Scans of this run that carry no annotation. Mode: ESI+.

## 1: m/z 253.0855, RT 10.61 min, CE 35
{"x": [235.071, 225.236, 151.158, 211.931, 197.060, 195.114, 129.082, 109.109, 223.857, 161.055], "y": [100, 35, 35, 29, 26, 20, 15, 12, 12, 12]}

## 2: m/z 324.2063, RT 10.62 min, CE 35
{"x": [268.169, 212.147], "y": [100, 4]}

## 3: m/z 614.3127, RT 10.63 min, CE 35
{"x": [546.112, 572.604, 567.981, 596.197, 587.242, 455.697, 484.937, 598.856, 597.217, 393.134], "y": [100, 86, 67, 56, 56, 48, 29, 26, 26, 23]}

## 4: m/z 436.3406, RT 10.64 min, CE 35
{"x": [391.146, 390.294, 418.856, 393.067, 394.830, 391.995, 417.829, 427.386, 328.869, 381.005], "y": [100, 16, 4, 2, 2, 2, 2, 2, 2, 2]}

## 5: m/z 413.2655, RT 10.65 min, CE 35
{"x": [301.125, 394.924, 189.028, 171.055, 399.209, 389.336, 283.182, 367.841, 339.668, 327.288], "y": [100, 19, 10, 6, 6, 5, 4, 4, 3, 3]}

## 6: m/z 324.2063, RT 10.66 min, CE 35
{"x": [268.193, 212.132], "y": [100, 3]}

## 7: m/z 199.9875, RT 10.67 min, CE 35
{"x": [158.864, 182.047, 110.925, 181.033, 112.109], "y": [100, 6, 2, 1, 1]}

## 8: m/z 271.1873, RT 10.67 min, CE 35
{"x": [252.987, 229.986, 211.122, 120.969, 242.914, 165.115, 146.846, 209.125, 247.973, 109.044], "y": [100, 45, 31, 29, 29, 24, 23, 16, 16, 12]}

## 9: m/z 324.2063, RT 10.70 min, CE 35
{"x": [268.168, 212.076], "y": [100, 3]}

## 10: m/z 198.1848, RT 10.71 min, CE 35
{"x": [96.969, 83.058, 107.050, 180.062, 121.036, 157.018, 81.009, 110.985, 69.023, 94.942], "y": [100, 89, 72, 63, 59, 52, 47, 46, 46, 41]}

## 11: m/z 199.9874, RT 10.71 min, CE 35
{"x": [158.962, 182.025, 110.953], "y": [100, 6, 3]}

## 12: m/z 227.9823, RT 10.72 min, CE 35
{"x": [186.943, 209.930, 211.238, 123.123, 133.161, 99.962, 200.249, 204.986, 199.063, 164.922], "y": [100, 7, 2, 1, 1, 1, 1, 1, 1, 1]}

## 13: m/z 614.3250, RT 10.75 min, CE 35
{"x": [595.437, 567.646, 599.035, 527.166, 454.193, 546.013, 379.402, 569.485, 482.658, 568.789], "y": [100, 98, 84, 48, 47, 45, 44, 43, 41, 39]}

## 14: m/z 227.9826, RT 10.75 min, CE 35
{"x": [186.861, 210.211, 185.170, 193.094, 200.228, 212.166], "y": [100, 3, 1, 1, 1, 1]}

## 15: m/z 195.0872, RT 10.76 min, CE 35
{"x": [137.995, 176.894, 133.075, 89.026, 151.015, 153.881, 163.156, 134.985, 167.186, 110.025], "y": [100, 28, 11, 11, 8, 4, 3, 2, 2, 2]}

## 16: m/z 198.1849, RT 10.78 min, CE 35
{"x": [82.996, 96.932, 107.076, 95.061, 156.987, 180.010, 81.049, 121.077, 68.943, 128.033], "y": [100, 98, 65, 55, 54, 49, 49, 42, 38, 37]}

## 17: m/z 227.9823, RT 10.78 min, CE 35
{"x": [186.993, 210.086, 95.068, 211.155, 182.005, 108.927, 183.198, 135.023, 208.924], "y": [100, 8, 2, 2, 2, 1, 1, 1, 1]}

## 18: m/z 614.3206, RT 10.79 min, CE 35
{"x": [595.715, 586.531, 541.787, 572.674, 469.130, 281.141, 516.890, 590.043, 567.952, 407.809], "y": [100, 46, 31, 23, 20, 14, 14, 13, 12, 9]}

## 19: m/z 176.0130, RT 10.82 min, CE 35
{"x": [157.927, 135.038, 152.998, 148.016, 130.023, 134.077, 133.145, 160.987, 148.907, 105.947], "y": [100, 79, 17, 11, 10, 4, 3, 3, 3, 2]}

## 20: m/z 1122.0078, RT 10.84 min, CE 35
{"x": [990.165, 890.189, 878.169, 879.155, 778.186, 970.034, 891.191, 767.252, 991.229, 858.343], "y": [100, 38, 33, 16, 11, 10, 10, 8, 7, 6]}

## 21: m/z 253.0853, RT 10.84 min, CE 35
{"x": [234.956, 211.983, 151.083, 211.169, 197.125, 225.138, 217.262, 195.020, 209.028, 233.042], "y": [100, 58, 50, 36, 34, 31, 19, 18, 17, 13]}

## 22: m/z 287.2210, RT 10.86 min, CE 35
{"x": [269.255, 225.078, 245.727, 199.229, 241.232, 187.035, 259.286, 255.138, 183.198, 154.940], "y": [100, 73, 67, 23, 22, 17, 14, 14, 14, 12]}

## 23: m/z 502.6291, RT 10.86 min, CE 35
{"x": [484.211, 485.181, 481.026, 460.928, 474.044, 324.059, 457.082, 281.239, 475.391, 462.283], "y": [100, 37, 35, 21, 21, 20, 19, 17, 17, 15]}

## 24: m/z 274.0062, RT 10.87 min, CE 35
{"x": [256.305, 233.018, 250.761, 215.003, 230.045, 228.111, 137.133, 203.142, 199.242, 227.041], "y": [100, 90, 56, 56, 52, 49, 44, 40, 28, 21]}

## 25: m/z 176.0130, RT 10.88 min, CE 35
{"x": [157.977, 135.000, 148.046, 136.929, 152.974, 130.042, 133.013, 131.871, 121.112, 159.139], "y": [100, 71, 12, 10, 10, 10, 6, 3, 3, 3]}

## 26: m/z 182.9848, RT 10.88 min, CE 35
{"x": [141.874, 164.916, 105.060], "y": [100, 2, 1]}

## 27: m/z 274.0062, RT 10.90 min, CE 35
{"x": [233.010, 255.994, 255.073, 203.159, 258.196, 231.052, 175.114, 218.166, 228.183, 230.100], "y": [100, 42, 37, 23, 22, 12, 11, 11, 10, 8]}

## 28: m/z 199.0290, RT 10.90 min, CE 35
{"x": [157.926, 96.986, 83.014, 121.001, 95.062, 111.077, 80.997, 68.930, 107.052, 93.088], "y": [100, 56, 53, 37, 33, 32, 28, 28, 26, 22]}

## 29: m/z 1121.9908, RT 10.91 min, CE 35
{"x": [990.104, 878.153, 890.013, 879.066, 778.093, 566.523, 667.056, 790.161, 779.293, 320.070], "y": [100, 29, 22, 11, 6, 5, 5, 4, 4, 3]}

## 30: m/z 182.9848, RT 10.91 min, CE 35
{"x": [141.866, 164.955, 159.823], "y": [100, 2, 2]}

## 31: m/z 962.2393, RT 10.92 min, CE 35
{"x": [942.945, 871.066, 918.670, 655.738, 931.324], "y": [100, 100, 73, 59, 53]}

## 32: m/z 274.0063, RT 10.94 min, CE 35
{"x": [255.939, 232.977, 255.198, 250.935, 246.223, 213.199, 175.972, 228.090, 175.119, 227.177], "y": [100, 98, 98, 62, 45, 28, 27, 22, 22, 20]}

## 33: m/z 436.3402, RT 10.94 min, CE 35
{"x": [392.100, 391.338, 418.702, 417.100, 377.888, 392.891, 331.155, 213.112, 394.396, 428.083], "y": [100, 26, 22, 11, 8, 8, 8, 5, 5, 4]}

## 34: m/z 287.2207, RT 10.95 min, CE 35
{"x": [268.906, 246.132, 225.049, 241.149, 198.944, 270.720, 222.981, 188.936, 273.064, 243.071], "y": [100, 50, 34, 21, 19, 14, 14, 11, 7, 7]}

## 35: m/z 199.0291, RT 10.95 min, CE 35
{"x": [157.888, 83.037, 97.042, 121.023, 68.932, 99.937, 81.012, 95.045, 107.051, 92.997], "y": [100, 54, 52, 36, 30, 28, 28, 27, 26, 22]}

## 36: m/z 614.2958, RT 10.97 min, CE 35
{"x": [596.948, 578.578, 595.669, 568.337, 585.018, 594.567, 572.959, 570.905, 605.887, 575.878], "y": [100, 82, 82, 67, 66, 55, 42, 39, 31, 30]}

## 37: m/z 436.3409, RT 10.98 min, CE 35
{"x": [390.996, 419.004, 394.889, 418.040, 149.157, 260.290, 420.482, 424.197, 392.892, 332.036], "y": [100, 9, 5, 4, 4, 3, 3, 1, 1, 1]}

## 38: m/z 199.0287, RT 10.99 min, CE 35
{"x": [158.012, 83.038, 97.044, 111.061, 81.040, 107.057, 121.112, 69.024, 95.055, 100.005], "y": [100, 52, 47, 46, 35, 34, 30, 27, 26, 16]}

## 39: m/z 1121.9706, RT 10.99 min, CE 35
{"x": [990.238, 878.143, 890.167, 778.093, 991.129, 765.970, 678.303, 790.107, 779.075, 666.232], "y": [100, 32, 30, 29, 26, 14, 13, 12, 8, 8]}

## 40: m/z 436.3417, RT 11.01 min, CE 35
{"x": [391.170, 390.406, 417.936, 148.944, 421.191, 394.879, 376.831, 278.742, 396.036, 389.051], "y": [100, 17, 6, 4, 4, 4, 3, 3, 2, 2]}

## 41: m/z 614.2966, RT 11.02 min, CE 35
{"x": [464.072, 572.814, 555.030, 479.505, 560.855, 577.905, 579.102, 567.980, 558.485, 596.967], "y": [100, 100, 96, 75, 60, 59, 57, 51, 50, 40]}

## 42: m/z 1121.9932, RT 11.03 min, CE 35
{"x": [990.098, 890.181, 878.136, 778.238, 790.118, 765.971, 779.181, 767.063, 991.177, 666.589], "y": [100, 38, 35, 25, 17, 10, 8, 8, 7, 7]}

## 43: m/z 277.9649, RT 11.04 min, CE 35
{"x": [235.250, 237.058, 236.284, 259.977, 259.269, 191.026, 183.211, 231.889, 267.051, 176.999], "y": [100, 34, 33, 13, 10, 3, 3, 3, 3, 3]}

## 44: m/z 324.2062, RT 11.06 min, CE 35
{"x": [268.150, 212.127], "y": [100, 3]}

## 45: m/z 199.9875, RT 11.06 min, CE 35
{"x": [158.945, 182.029, 181.138, 97.082], "y": [100, 7, 1, 1]}

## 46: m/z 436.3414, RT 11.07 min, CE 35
{"x": [391.160, 390.468, 149.100, 278.973, 407.188, 392.940, 395.336, 307.067, 418.230, 354.069], "y": [100, 15, 5, 4, 4, 3, 2, 2, 1, 1]}

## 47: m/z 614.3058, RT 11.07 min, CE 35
{"x": [595.977, 569.446, 596.740, 570.259, 593.995, 555.017, 509.826, 572.593, 454.872, 609.480], "y": [100, 66, 50, 50, 49, 46, 42, 37, 31, 24]}

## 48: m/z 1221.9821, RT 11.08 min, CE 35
{"x": [1090.228, 990.201, 878.080, 978.163, 890.133, 778.175, 866.138, 1091.122, 979.138, 766.228], "y": [100, 60, 31, 23, 21, 8, 8, 7, 7, 5]}

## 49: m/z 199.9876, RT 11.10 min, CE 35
{"x": [158.876, 182.040, 110.979, 98.065, 83.077, 83.934], "y": [100, 5, 3, 1, 1, 1]}

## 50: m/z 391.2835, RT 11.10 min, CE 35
{"x": [148.989, 150.047, 350.949, 374.963, 280.005, 347.759, 373.947, 355.825, 168.201, 167.089], "y": [100, 53, 46, 31, 27, 20, 19, 12, 12, 12]}

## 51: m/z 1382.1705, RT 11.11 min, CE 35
{"x": [1305.742], "y": [100]}

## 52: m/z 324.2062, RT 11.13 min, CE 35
{"x": [268.178, 212.102], "y": [100, 4]}

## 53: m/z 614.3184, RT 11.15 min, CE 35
{"x": [595.689, 567.776, 570.716, 572.510, 591.397, 578.034, 597.171, 356.945, 585.411, 604.957], "y": [100, 97, 62, 47, 46, 38, 34, 26, 23, 21]}

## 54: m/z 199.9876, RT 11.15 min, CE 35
{"x": [158.891, 182.096, 112.029, 98.065, 122.148], "y": [100, 8, 1, 1, 1]}

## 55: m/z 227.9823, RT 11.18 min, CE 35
{"x": [186.872, 209.999, 109.057, 171.071, 158.012, 218.863], "y": [100, 5, 2, 1, 1, 1]}

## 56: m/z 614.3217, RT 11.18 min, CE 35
{"x": [595.372, 596.190, 283.001, 596.857, 572.755, 330.962, 347.369, 586.396, 561.896, 540.497], "y": [100, 69, 55, 37, 31, 27, 26, 23, 22, 19]}

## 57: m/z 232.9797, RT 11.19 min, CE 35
{"x": [191.827, 209.870, 217.907, 176.893, 194.967, 215.149, 187.121], "y": [100, 16, 13, 5, 3, 2, 1]}

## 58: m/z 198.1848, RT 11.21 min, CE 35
{"x": [96.946, 82.954, 179.990, 120.936, 80.962, 107.047, 68.993, 94.979, 157.027, 99.986], "y": [100, 97, 80, 54, 51, 51, 50, 49, 46, 44]}

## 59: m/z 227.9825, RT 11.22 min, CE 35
{"x": [186.962, 209.913, 204.962], "y": [100, 3, 2]}

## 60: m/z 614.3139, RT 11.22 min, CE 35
{"x": [595.999, 464.405, 586.767, 568.016, 500.137, 599.089, 602.871, 535.939, 597.060, 490.938], "y": [100, 94, 71, 45, 41, 37, 35, 34, 32, 31]}

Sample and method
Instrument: LTQ-FT (Thermo Fisher Scientific)
Sample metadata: blank injection
Data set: LC-MS analysis of parsley
